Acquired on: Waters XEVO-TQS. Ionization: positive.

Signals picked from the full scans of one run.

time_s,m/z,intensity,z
366,171.208,6.9e6,-
366,123.243,5.6e6,-
366,780.727,4.7e6,-
368,147.386,2.6e7,-
368,760.369,1.9e7,-
368,760.561,1.8e7,-
368,760.625,1.4e7,-
368,784.376,1.1e7,-
368,100.188,1.1e7,-
368,99.932,1.0e7,-
368,784.696,1.0e7,-
368,784.568,1.0e7,-
368,784.120,1.0e7,-
368,146.297,9.5e6,-
368,784.440,9.5e6,-
368,785.272,8.4e6,-
368,784.632,8.0e6,-
368,780.343,7.3e6,-
368,780.279,7.1e6,-
368,780.599,7.1e6,-
368,123.179,6.6e6,-
368,780.663,6.6e6,-
368,101.982,6.5e6,-
368,780.215,6.3e6,-
368,148.026,6.3e6,-
368,784.056,6.1e6,-
368,783.992,5.7e6,-
368,784.824,5.7e6,-
368,836.295,5.6e6,-
370,757.872,2.4e7,-
370,760.113,2.3e7,-
370,760.241,2.3e7,-
370,418.943,2.1e7,-
370,145.465,2.0e7,-
370,419.135,2.0e7,-
370,760.497,1.7e7,-
370,419.199,1.7e7,-
370,760.753,1.5e7,-
372,760.305,2.3e7,-
372,760.049,2.1e7,-
374,326.936,1.3e8,-
374,326.807,1.3e8,-
374,326.871,1.3e8,-
374,327.000,1.3e8,-
374,327.064,1.3e8,-
374,327.128,1.3e8,-
374,327.256,1.3e8,-
374,326.679,1.3e8,-
374,326.743,1.2e8,-
374,327.192,1.2e8,-
374,327.320,1.1e8,-
374,326.615,1.1e8,-
374,326.551,9.6e7,-
374,327.384,9.0e7,-
374,329.113,8.4e7,-
374,326.487,8.3e7,-
374,329.048,8.1e7,-
374,328.664,7.9e7,-
374,328.856,7.9e7,-
374,328.792,7.8e7,-
374,328.920,7.7e7,-
374,328.728,7.5e7,-
374,328.600,7.2e7,-
374,329.177,7.0e7,-
374,327.448,6.6e7,-
374,329.305,6.1e7,-
374,328.536,6.0e7,-
374,342.943,5.0e7,-
374,327.512,4.8e7,-
374,328.472,4.5e7,-
376,524.199,1.3e8,-
376,524.070,1.3e8,-
376,524.006,1.3e8,-
376,523.942,1.2e8,-
376,523.878,1.2e8,-
376,524.519,1.2e8,-
376,328.984,7.6e7,-
376,329.241,7.3e7,-
378,613.124,1.3e8,-
378,789.433,1.3e8,-
378,469.523,1.3e8,-
378,745.645,1.3e8,-
378,611.780,1.3e8,-
378,447.626,1.3e8,-
378,568.630,1.3e8,-
378,567.797,1.3e8,-
378,469.202,1.3e8,-
378,655.762,1.3e8,-
378,447.690,1.3e8,-
378,701.728,1.3e8,-
378,469.074,1.3e8,-
378,789.497,1.3e8,-
378,789.561,1.3e8,-
378,469.779,1.3e8,-
378,469.715,1.3e8,-
378,447.754,1.3e8,-
378,743.788,1.3e8,-
378,568.694,1.3e8,-
378,447.818,1.3e8,-
378,447.114,1.3e8,-
378,447.050,1.3e8,-
378,745.709,1.3e8,-
378,833.478,1.3e8,-
378,446.986,1.2e8,-
378,469.010,1.2e8,-
378,789.625,1.2e8,-
378,833.606,1.2e8,-
378,446.858,1.2e8,-
378,490.907,1.1e8,-
378,745.773,1.1e8,-
378,787.833,1.1e8,-
378,469.907,1.1e8,-
378,446.922,1.1e8,-
378,789.690,1.1e8,-
378,745.837,1.1e8,-
378,447.882,1.1e8,-
378,446.794,1.1e8,-
378,699.743,1.1e8,-
378,468.882,1.0e8,-
378,447.946,1.0e8,-
378,491.995,1.0e8,-
378,833.670,9.9e7,-
378,468.818,9.8e7,-
378,433.093,9.3e7,-
378,492.059,9.1e7,-
378,789.754,8.9e7,-
378,448.010,8.9e7,-
378,470.035,8.9e7,-
378,833.734,8.7e7,-
378,433.221,8.5e7,-
378,446.730,8.4e7,-
378,432.964,8.4e7,-
378,513.955,7.8e7,-
378,433.349,7.7e7,-
378,468.754,7.6e7,-
378,789.946,7.3e7,-
378,433.413,7.0e7,-
378,514.083,6.9e7,-
378,433.477,6.4e7,-
378,834.182,6.0e7,-
378,787.769,6.0e7,-
378,790.202,5.9e7,-
380,535.530,1.2e8,-
380,433.157,8.7e7,-
380,433.028,8.5e7,-
380,831.813,8.0e7,-
380,432.900,8.0e7,-
380,432.836,7.9e7,-
380,433.285,7.5e7,-
380,432.772,6.9e7,-
380,432.708,6.8e7,-
382,166.469,6.3e7,-
382,139.061,4.8e7,-
382,139.125,4.6e7,-
382,138.804,4.0e7,-
382,97.755,3.9e7,-
382,97.691,3.8e7,-
382,97.819,3.6e7,-
384,125.933,8.5e7,-
384,125.997,8.2e7,-
384,125.805,8.2e7,-
384,126.061,7.9e7,-
384,126.125,7.7e7,-
384,126.189,7.7e7,-
384,125.676,7.1e7,-
384,125.612,6.7e7,-
384,126.253,6.0e7,-
384,125.484,4.5e7,-
384,138.933,4.4e7,-
384,138.997,4.3e7,-
384,126.317,4.3e7,-
384,138.740,4.1e7,-
384,98.011,3.9e7,-
384,97.883,3.9e7,-
384,98.075,3.9e7,-
384,138.676,3.9e7,-
384,255.925,3.8e7,-
384,97.947,3.7e7,-
384,139.253,3.6e7,-
384,138.612,3.5e7,-
384,255.605,3.4e7,-
384,139.317,3.0e7,-
384,139.381,2.1e7,-
384,97.435,1.7e7,-
386,146.809,1.3e8,-
386,146.873,1.3e8,-
386,147.001,1.3e8,-
386,147.130,1.3e8,-
386,147.065,1.3e8,-
386,147.194,1.3e8,-
386,146.681,1.3e8,-
386,144.440,1.3e8,-
386,146.617,1.2e8,-
386,166.917,1.2e8,-
386,167.109,1.2e8,-
386,166.853,1.2e8,-
386,167.045,1.2e8,-
386,147.258,1.1e8,-
386,166.789,1.1e8,-
386,166.981,1.1e8,-
386,167.173,1.1e8,-
386,166.725,1.1e8,-
386,167.237,1.1e8,-
386,146.553,1.1e8,-
386,166.661,9.7e7,-
386,166.597,9.3e7,-
386,146.489,9.0e7,-
386,145.400,8.8e7,-
386,167.301,8.4e7,-
386,125.869,8.2e7,-
386,147.322,8.0e7,-
386,125.740,7.7e7,-
386,166.533,7.7e7,-
386,167.365,6.1e7,-
386,144.376,6.0e7,-
386,125.548,5.5e7,-
386,138.869,4.6e7,-
386,139.189,4.2e7,-
386,255.797,3.9e7,-
386,255.733,3.5e7,-
386,255.669,3.4e7,-
386,125.420,3.4e7,-
386,255.477,2.7e7,-
386,138.484,2.4e7,-
386,256.310,2.2e7,-
386,167.493,2.0e7,-
386,145.529,1.9e7,-
386,255.413,1.9e7,-
386,146.041,1.8e7,-
386,145.913,1.8e7,-
386,98.331,1.7e7,-
386,146.169,1.6e7,-
388,146.425,7.1e7,-
388,147.386,4.8e7,-
388,145.465,4.8e7,-
388,167.429,4.0e7,-
388,146.361,2.7e7,-
388,145.977,2.2e7,-
388,145.657,1.7e7,-
388,145.721,1.6e7,-
393,447.178,1.0e8,-
393,447.114,9.8e7,-
393,447.306,9.8e7,-
393,447.242,9.7e7,-
393,446.986,9.7e7,-
393,447.434,9.3e7,-
393,447.050,9.2e7,-
393,446.922,9.1e7,-
393,446.858,8.4e7,-
393,446.794,7.6e7,-
393,446.730,7.1e7,-
393,446.666,6.2e7,-
393,488.089,5.2e7,-
393,487.833,5.1e7,-
393,446.602,4.6e7,-
393,448.074,3.3e7,-
395,494.108,9.9e7,-
395,494.300,9.6e7,-
395,494.172,9.5e7,-
395,494.364,9.0e7,-
395,494.428,8.0e7,-
397,287.749,1.3e8,-
397,288.710,1.2e8,-
399,654.481,1.3e8,-
399,655.378,1.3e8,-
399,656.466,1.3e8,-
399,657.298,1.3e8,-
399,656.402,1.3e8,-
399,361.703,1.3e8,-
399,361.831,1.2e8,-
399,657.362,1.2e8,-
399,657.426,1.2e8,-
399,655.570,1.1e8,-
399,655.634,1.1e8,-
399,654.418,1.1e8,-
399,657.554,1.0e8,-
399,657.490,1.0e8,-
399,656.338,1.0e8,-
399,657.618,9.9e7,-
399,655.826,8.6e7,-
399,655.890,8.4e7,-
399,657.682,7.9e7,-
399,655.954,7.6e7,-
399,657.747,7.6e7,-
399,656.018,7.5e7,-
399,657.811,7.4e7,-
399,656.274,7.3e7,-
399,656.082,7.3e7,-
399,658.707,7.0e7,-
399,656.146,6.6e7,-
399,656.210,6.5e7,-
399,658.643,6.5e7,-
399,657.874,6.4e7,-
399,658.899,6.3e7,-
399,658.835,6.2e7,-
399,659.091,6.1e7,-
399,658.963,5.8e7,-
399,658.451,5.6e7,-
399,658.131,5.4e7,-
399,658.003,5.3e7,-
399,659.155,5.1e7,-
399,658.195,4.8e7,-
399,363.496,4.5e7,-
399,659.283,4.0e7,-
401,363.176,1.2e8,-
401,362.407,1.2e8,-
401,358.310,8.3e7,-
401,654.353,5.2e7,-
401,658.259,4.6e7,-
403,279.553,2.4e7,-
403,358.245,2.3e7,-
405,569.206,1.3e8,-
405,569.462,1.3e8,-
405,569.526,1.3e8,-
405,569.590,1.2e8,-
405,567.670,1.0e8,-
405,569.654,9.4e7,-
405,569.718,9.2e7,-
405,569.782,7.6e7,-
405,502.175,7.4e7,-
405,502.303,7.1e7,-
405,502.111,6.9e7,-
405,502.047,6.7e7,-
405,502.239,6.7e7,-
405,502.367,6.4e7,-
405,569.846,6.3e7,-
405,502.431,6.0e7,-
405,501.983,5.8e7,-
405,569.974,5.2e7,-
405,570.038,4.6e7,-
405,570.102,4.2e7,-
411,785.336,3.8e7,-
411,252.019,2.4e7,-
413,145.400,5.2e7,-
413,784.888,4.2e7,-
413,785.272,4.1e7,-
413,785.464,4.0e7,-
413,278.657,4.0e7,-
413,785.528,3.9e7,-
413,766.259,3.8e7,-
413,278.593,3.8e7,-
413,785.592,3.7e7,-
413,830.661,3.5e7,-
413,830.085,3.4e7,-
413,785.656,3.3e7,-
413,766.195,3.3e7,-
413,783.928,3.1e7,-
413,785.720,2.9e7,-
413,252.083,2.7e7,-
413,782.520,2.6e7,-
413,251.955,2.6e7,-
413,251.891,2.6e7,-
413,251.827,2.5e7,-
415,147.258,6.4e7,-
415,146.553,6.4e7,-
415,146.489,5.5e7,-
415,785.400,3.9e7,-
419,495.644,1.3e8,-
419,520.869,1.3e8,-
421,805.886,1.3e8,-
421,761.842,1.3e8,-
421,761.906,1.3e8,-
421,717.733,1.3e8,-
421,761.970,1.2e8,-
421,717.797,1.2e8,-
421,762.034,1.1e8,-
421,717.861,1.1e8,-
421,762.098,1.1e8,-
421,762.162,1.0e8,-
421,762.226,1.0e8,-
421,717.925,9.9e7,-
421,762.354,8.2e7,-
427,654.610,5.2e7,-
427,656.466,4.8e7,-
429,657.170,4.9e7,-
433,810.559,8.8e7,-
433,810.431,8.6e7,-
433,767.027,8.4e7,-
433,810.239,8.2e7,-
433,810.111,6.8e7,-
433,654.545,4.4e7,-
435,766.451,1.3e8,-
435,766.259,1.3e8,-
435,766.387,1.3e8,-
435,766.323,1.3e8,-
435,766.515,1.3e8,-
435,252.019,1.3e8,-
435,251.763,1.3e8,-
435,251.955,1.3e8,-
435,252.083,1.3e8,-
435,251.891,1.3e8,-
435,252.147,1.3e8,-
435,766.195,1.3e8,-
435,251.827,1.2e8,-
435,766.579,1.2e8,-
435,766.131,1.2e8,-
435,251.699,1.2e8,-
435,251.635,1.1e8,-
435,766.643,1.1e8,-
435,766.067,1.1e8,-
